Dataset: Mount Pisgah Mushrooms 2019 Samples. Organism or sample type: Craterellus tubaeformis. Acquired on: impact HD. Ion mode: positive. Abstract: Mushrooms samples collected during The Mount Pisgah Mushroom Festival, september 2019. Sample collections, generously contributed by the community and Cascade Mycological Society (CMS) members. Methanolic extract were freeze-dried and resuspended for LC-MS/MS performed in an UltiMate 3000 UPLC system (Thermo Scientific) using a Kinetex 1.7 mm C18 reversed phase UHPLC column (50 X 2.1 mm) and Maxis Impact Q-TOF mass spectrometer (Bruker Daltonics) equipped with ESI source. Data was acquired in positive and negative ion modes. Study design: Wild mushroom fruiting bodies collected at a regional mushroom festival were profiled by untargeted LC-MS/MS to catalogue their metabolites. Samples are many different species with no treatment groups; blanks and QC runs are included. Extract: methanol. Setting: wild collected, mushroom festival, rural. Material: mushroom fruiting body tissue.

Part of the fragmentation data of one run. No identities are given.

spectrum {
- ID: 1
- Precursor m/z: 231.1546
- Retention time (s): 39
ProductMz	Relative
70.0329	8
72.0488	12
84.9988	100
86.0670	11
98.0685	22
116.0451	11
144.0788	47
158.0380	8
185.1452	45
231.1542	96
}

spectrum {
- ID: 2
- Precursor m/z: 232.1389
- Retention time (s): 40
ProductMz	Relative
72.0491	4
84.9989	100
86.0026	6
86.0673	7
98.0310	4
98.0685	6
144.0793	23
172.0552	4
173.0597	6
185.1456	12
}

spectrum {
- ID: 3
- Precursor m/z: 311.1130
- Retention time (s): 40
ProductMz	Relative
84.0148	18
119.0234	31
123.0192	47
130.0253	10
136.0517	100
147.0212	34
165.0341	71
182.0605	13
202.0687	20
248.0747	7
}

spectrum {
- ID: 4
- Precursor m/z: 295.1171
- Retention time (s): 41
ProductMz	Relative
84.0149	14
103.0271	8
107.0222	6
120.0556	100
121.0585	6
131.0248	4
149.0368	4
166.0659	13
186.0726	15
232.0803	9
}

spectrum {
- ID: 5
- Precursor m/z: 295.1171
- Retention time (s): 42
ProductMz	Relative
84.0148	16
103.0271	10
105.0428	4
107.0233	3
120.0555	100
121.0590	8
131.0245	4
166.0657	12
186.0718	17
232.0813	9
}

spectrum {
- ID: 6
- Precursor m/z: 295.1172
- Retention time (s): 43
ProductMz	Relative
84.0148	15
103.0267	9
105.0424	5
107.0222	4
120.0555	100
121.0591	7
130.0266	5
166.0654	12
186.0720	14
232.0801	8
}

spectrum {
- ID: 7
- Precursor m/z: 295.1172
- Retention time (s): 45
ProductMz	Relative
84.0147	17
103.0274	8
105.0428	5
120.0552	100
121.0578	6
130.0261	5
131.0244	7
166.0648	16
186.0722	12
232.0820	4
}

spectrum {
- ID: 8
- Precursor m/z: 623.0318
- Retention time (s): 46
ProductMz	Relative
331.9443	9
393.9655	20
413.9727	12
415.9654	13
455.9837	15
475.9927	17
477.9852	29
540.0046	94
558.0167	35
623.0316	100
}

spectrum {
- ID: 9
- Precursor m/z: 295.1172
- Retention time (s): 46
ProductMz	Relative
84.0144	14
103.0259	8
105.0424	6
107.0223	5
120.0554	100
121.0585	9
131.0258	6
166.0649	9
186.0727	18
232.0819	7
}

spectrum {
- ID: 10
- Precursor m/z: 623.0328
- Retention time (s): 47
ProductMz	Relative
393.9628	19
413.9682	12
415.9682	12
455.9841	16
475.9897	17
477.9841	38
540.0045	95
541.0046	10
558.0149	27
623.0319	100
}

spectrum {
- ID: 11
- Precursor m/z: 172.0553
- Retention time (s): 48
ProductMz	Relative
115.0279	9
117.0419	5
127.0297	6
142.0417	4
143.0490	14
144.0579	33
145.0424	4
154.0429	7
155.0391	11
172.0552	100
}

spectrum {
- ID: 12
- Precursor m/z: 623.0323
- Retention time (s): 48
ProductMz	Relative
331.9432	12
393.9643	23
413.9680	15
415.9685	13
455.9819	19
475.9911	21
477.9848	37
540.0039	88
558.0173	27
623.0314	100
}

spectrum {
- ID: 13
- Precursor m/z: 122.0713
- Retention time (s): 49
ProductMz	Relative
77.0085	71
79.0226	37
80.0221	8
95.0210	21
103.0265	62
104.0308	8
105.0182	46
105.0427	100
106.0226	8
}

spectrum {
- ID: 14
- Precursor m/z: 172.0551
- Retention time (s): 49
ProductMz	Relative
78.0021	3
115.0280	10
117.0413	5
142.0419	3
143.0492	11
144.0575	31
145.0408	5
154.0440	6
155.0391	8
172.0554	100
}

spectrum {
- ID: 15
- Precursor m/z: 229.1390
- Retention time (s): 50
ProductMz	Relative
70.0337	9
72.0504	7
84.9987	100
86.0673	26
116.0449	16
135.0224	3
143.0594	4
144.0783	10
172.0546	6
173.0590	7
}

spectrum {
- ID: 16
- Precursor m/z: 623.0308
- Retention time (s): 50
ProductMz	Relative
393.9628	20
413.9682	11
415.9666	11
455.9836	18
475.9917	15
477.9851	33
540.0042	91
541.0081	9
558.0170	25
623.0322	100
}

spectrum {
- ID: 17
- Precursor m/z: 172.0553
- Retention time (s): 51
ProductMz	Relative
115.0290	11
117.0422	3
127.0288	7
143.0502	12
144.0580	33
145.0412	5
154.0426	5
155.0392	16
170.0397	3
172.0555	100
}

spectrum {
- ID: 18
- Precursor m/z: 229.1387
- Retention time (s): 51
ProductMz	Relative
70.0341	25
72.0495	11
84.9988	100
86.0011	5
86.0668	41
116.0451	36
144.0794	10
173.0613	5
186.0710	5
229.1392	5
}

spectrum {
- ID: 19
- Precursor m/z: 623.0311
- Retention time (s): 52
ProductMz	Relative
393.9635	17
413.9714	12
415.9663	11
455.9839	17
475.9894	19
477.9841	34
540.0034	87
541.0098	11
558.0157	27
623.0325	100
}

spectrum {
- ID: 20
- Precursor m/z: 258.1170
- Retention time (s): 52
ProductMz	Relative
98.9523	3
105.0444	3
124.0148	10
127.0146	4
155.0463	9
171.0427	100
172.0536	12
184.0722	4
188.0524	3
258.1199	5
}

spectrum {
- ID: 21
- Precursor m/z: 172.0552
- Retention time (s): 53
ProductMz	Relative
115.0276	10
117.0432	6
127.0289	6
143.0500	10
144.0583	33
145.0423	4
154.0437	6
155.0387	7
170.0400	4
172.0549	100
}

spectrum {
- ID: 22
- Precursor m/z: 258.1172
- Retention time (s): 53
ProductMz	Relative
99.0184	4
104.0768	3
124.0136	17
124.9726	5
155.0454	13
156.0515	3
171.0419	100
172.0545	16
188.0506	4
258.1178	6
}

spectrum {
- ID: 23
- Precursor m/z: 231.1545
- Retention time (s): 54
ProductMz	Relative
70.0335	52
72.0491	63
84.9988	100
86.0671	91
116.0451	98
158.0376	22
173.0615	11
186.0335	13
186.0763	16
204.0470	11
}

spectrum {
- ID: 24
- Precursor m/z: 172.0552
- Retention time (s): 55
ProductMz	Relative
115.0281	18
117.0434	4
142.0430	5
143.0499	10
144.0572	25
145.0444	6
154.0411	7
155.0391	9
170.0403	5
172.0552	100
}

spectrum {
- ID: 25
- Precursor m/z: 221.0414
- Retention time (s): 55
ProductMz	Relative
107.0345	23
108.0416	65
109.0452	4
120.0550	13
159.0555	5
169.0442	7
170.0508	7
185.0623	80
186.0706	100
221.0417	24
}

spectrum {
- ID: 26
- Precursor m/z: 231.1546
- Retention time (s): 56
ProductMz	Relative
70.0333	39
72.0493	43
84.9990	22
86.0671	54
116.0448	100
140.0265	15
142.0618	12
146.0949	13
161.0748	13
186.0720	16
}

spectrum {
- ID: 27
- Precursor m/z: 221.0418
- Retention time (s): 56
ProductMz	Relative
107.0334	21
108.0413	64
120.0559	10
159.0559	6
169.0434	6
170.0511	7
185.0626	81
186.0708	100
187.0722	6
221.0425	26
}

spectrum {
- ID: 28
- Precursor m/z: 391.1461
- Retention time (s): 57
ProductMz	Relative
84.0156	29
120.9702	7
130.0256	100
154.0283	15
171.0568	13
188.0505	37
189.0525	10
200.0382	7
205.0491	7
217.0658	27
}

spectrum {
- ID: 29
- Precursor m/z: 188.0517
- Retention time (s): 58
ProductMz	Relative
91.0258	20
115.0280	37
117.0324	13
118.0395	100
119.0431	7
142.0423	23
143.0502	60
144.0576	24
146.0373	30
170.0394	12
}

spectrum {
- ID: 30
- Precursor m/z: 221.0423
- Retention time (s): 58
ProductMz	Relative
107.0335	20
108.0413	58
120.0561	6
159.0568	6
169.0424	6
170.0484	4
185.0628	65
186.0706	100
187.0740	10
221.0422	28
}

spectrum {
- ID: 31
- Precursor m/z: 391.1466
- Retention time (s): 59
ProductMz	Relative
84.0147	32
130.0254	100
137.9982	8
146.0372	12
154.0278	11
157.0471	8
159.0683	10
171.0567	9
188.0515	25
217.0649	22
}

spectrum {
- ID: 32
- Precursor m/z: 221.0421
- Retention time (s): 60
ProductMz	Relative
107.0335	25
108.0413	63
120.0558	7
159.0582	7
169.0419	7
170.0506	5
185.0625	79
186.0710	100
187.0732	6
221.0427	24
}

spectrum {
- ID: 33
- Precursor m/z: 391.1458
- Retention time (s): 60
ProductMz	Relative
84.0158	32
130.0253	100
146.0362	16
154.0301	18
171.0545	15
188.0512	44
189.0555	19
190.0583	11
200.0404	14
217.0651	43
}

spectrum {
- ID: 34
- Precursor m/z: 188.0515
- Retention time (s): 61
ProductMz	Relative
91.0253	17
115.0281	36
116.0340	8
117.0318	17
118.0394	100
142.0415	21
143.0499	65
144.0570	25
146.0367	27
170.0395	9
}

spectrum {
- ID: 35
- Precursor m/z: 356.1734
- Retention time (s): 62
ProductMz	Relative
110.0442	86
156.0550	22
294.1708	12
295.1590	9
309.1814	16
310.1646	100
311.1679	14
312.1801	20
340.1747	10
356.1728	69
}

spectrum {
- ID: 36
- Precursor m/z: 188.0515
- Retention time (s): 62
ProductMz	Relative
91.0256	22
115.0279	40
116.0343	6
117.0328	17
118.0391	100
142.0422	22
143.0498	68
144.0571	23
146.0372	29
170.0384	6
}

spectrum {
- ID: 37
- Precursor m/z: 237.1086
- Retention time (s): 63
ProductMz	Relative
91.0261	8
103.0251	9
105.0427	14
120.0556	100
130.0401	10
130.9747	7
132.0566	34
133.0588	8
166.0651	16
192.0834	8
}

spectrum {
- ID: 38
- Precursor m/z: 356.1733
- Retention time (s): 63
ProductMz	Relative
95.0317	9
110.0447	63
111.0491	6
156.0545	17
294.1711	7
309.1818	20
310.1652	100
311.1659	14
312.1793	15
356.1737	54
}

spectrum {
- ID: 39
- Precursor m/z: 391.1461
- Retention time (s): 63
ProductMz	Relative
84.0144	23
88.0107	8
130.0253	100
146.0361	9
154.0278	16
171.0569	16
188.0514	15
189.0553	7
205.0526	7
217.0669	25
}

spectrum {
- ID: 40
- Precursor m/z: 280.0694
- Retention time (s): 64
ProductMz	Relative
91.0261	12
95.0214	19
103.0278	6
107.0223	5
119.0225	31
120.0556	17
123.0191	100
124.0216	9
147.0224	30
165.0326	16
}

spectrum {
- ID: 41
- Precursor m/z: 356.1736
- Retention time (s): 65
ProductMz	Relative
95.0320	9
110.0446	100
156.0565	18
294.1699	11
309.1802	23
310.1645	100
311.1686	24
312.1814	17
340.1768	11
356.1733	67
}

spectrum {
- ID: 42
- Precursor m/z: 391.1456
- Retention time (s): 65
ProductMz	Relative
84.0137	22
88.0104	9
130.0257	100
131.0312	8
154.0270	18
164.0863	7
188.0517	10
200.0369	12
217.0659	16
230.1218	10
}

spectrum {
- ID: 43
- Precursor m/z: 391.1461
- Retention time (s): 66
ProductMz	Relative
84.0141	42
88.0111	7
102.0275	5
130.0253	100
137.9977	6
154.0278	23
171.0532	9
199.0555	9
200.0365	15
217.0647	23
}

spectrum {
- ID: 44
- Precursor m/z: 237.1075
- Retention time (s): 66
ProductMz	Relative
95.0203	5
98.9485	11
103.0265	20
107.0253	12
120.0547	100
121.0572	7
130.0423	8
132.0560	20
146.9776	6
166.0682	8
}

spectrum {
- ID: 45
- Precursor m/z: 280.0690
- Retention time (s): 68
ProductMz	Relative
91.0252	14
95.0212	28
105.0421	5
107.0232	6
119.0239	40
120.0534	11
123.0192	100
124.0238	9
147.0211	29
165.0328	11
}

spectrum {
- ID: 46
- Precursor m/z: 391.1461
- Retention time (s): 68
ProductMz	Relative
84.0152	19
88.0110	7
130.0253	100
131.0287	8
137.9966	7
154.0318	16
158.9752	6
171.0570	8
200.0371	11
217.0690	17
}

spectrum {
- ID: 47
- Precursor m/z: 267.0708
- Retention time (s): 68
ProductMz	Relative
98.9485	26
103.0264	13
107.0244	6
120.0560	100
128.9633	7
130.9762	9
136.0381	20
179.0049	7
225.0972	8
267.0684	12
}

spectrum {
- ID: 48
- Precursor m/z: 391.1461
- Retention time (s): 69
ProductMz	Relative
84.0146	42
88.0106	13
130.0255	100
131.0299	7
153.0426	7
154.0287	19
171.0564	14
200.0361	11
205.0511	9
217.0664	42
}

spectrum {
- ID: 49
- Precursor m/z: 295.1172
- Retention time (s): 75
ProductMz	Relative
84.0143	16
103.0267	8
120.0554	100
121.0578	5
131.0266	6
136.0524	11
149.0370	4
166.0642	12
186.0724	13
232.0829	6
}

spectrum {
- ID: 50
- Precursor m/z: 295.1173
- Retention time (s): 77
ProductMz	Relative
84.0148	22
103.0259	7
120.0557	100
121.0588	7
130.0262	4
131.0264	6
136.0527	11
166.0647	13
186.0713	12
232.0811	9
}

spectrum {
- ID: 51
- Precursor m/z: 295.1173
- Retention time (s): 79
ProductMz	Relative
84.0149	15
103.0268	7
107.0229	4
120.0556	100
121.0585	6
131.0238	5
136.0518	6
166.0652	9
186.0715	10
232.0816	6
}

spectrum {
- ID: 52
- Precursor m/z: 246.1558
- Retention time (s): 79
ProductMz	Relative
70.0337	42
84.9992	100
86.0670	22
153.0866	11
159.0912	9
161.0522	18
187.0592	9
229.0649	10
230.1147	26
246.1544	10
}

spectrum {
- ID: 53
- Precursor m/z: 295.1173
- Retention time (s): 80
ProductMz	Relative
84.0146	15
103.0268	10
107.0234	4
120.0555	100
121.0588	9
131.0238	4
136.0528	8
166.0647	7
186.0719	14
232.0805	6
}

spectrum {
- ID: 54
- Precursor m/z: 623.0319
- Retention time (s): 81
ProductMz	Relative
331.9440	9
393.9641	19
413.9716	10
415.9669	13
455.9824	14
475.9898	19
477.9852	40
540.0036	90
558.0155	31
623.0321	100
}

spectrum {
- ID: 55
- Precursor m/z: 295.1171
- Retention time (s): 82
ProductMz	Relative
84.0148	17
103.0272	11
120.0550	100
121.0574	10
130.0262	6
131.0244	6
136.0520	5
166.0653	14
186.0720	11
232.0822	9
}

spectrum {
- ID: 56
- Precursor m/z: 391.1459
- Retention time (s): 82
ProductMz	Relative
84.0145	29
88.0106	6
120.9708	7
125.0442	4
130.0255	100
154.0285	17
157.0457	8
171.0568	12
200.0388	7
217.0651	28
}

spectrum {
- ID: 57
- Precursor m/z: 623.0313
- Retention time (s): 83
ProductMz	Relative
393.9646	15
413.9715	10
415.9680	12
455.9807	19
475.9898	17
477.9856	35
540.0040	98
541.0051	9
558.0153	27
623.0317	100
}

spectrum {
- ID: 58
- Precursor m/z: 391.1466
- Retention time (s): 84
ProductMz	Relative
84.0149	34
130.0254	100
131.0296	5
137.9983	6
153.0426	5
154.0284	18
157.0475	5
171.0562	20
200.0370	7
217.0644	21
}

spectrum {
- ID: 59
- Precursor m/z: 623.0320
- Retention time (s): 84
ProductMz	Relative
331.9426	9
393.9635	17
413.9710	10
415.9671	12
455.9821	14
475.9901	18
477.9859	37
540.0038	87
558.0155	28
623.0312	100
}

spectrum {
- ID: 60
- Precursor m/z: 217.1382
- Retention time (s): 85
ProductMz	Relative
84.0142	41
115.0283	37
142.0417	29
144.0203	10
144.0572	78
152.0273	12
170.0397	100
171.0421	19
188.0518	55
200.1104	23
}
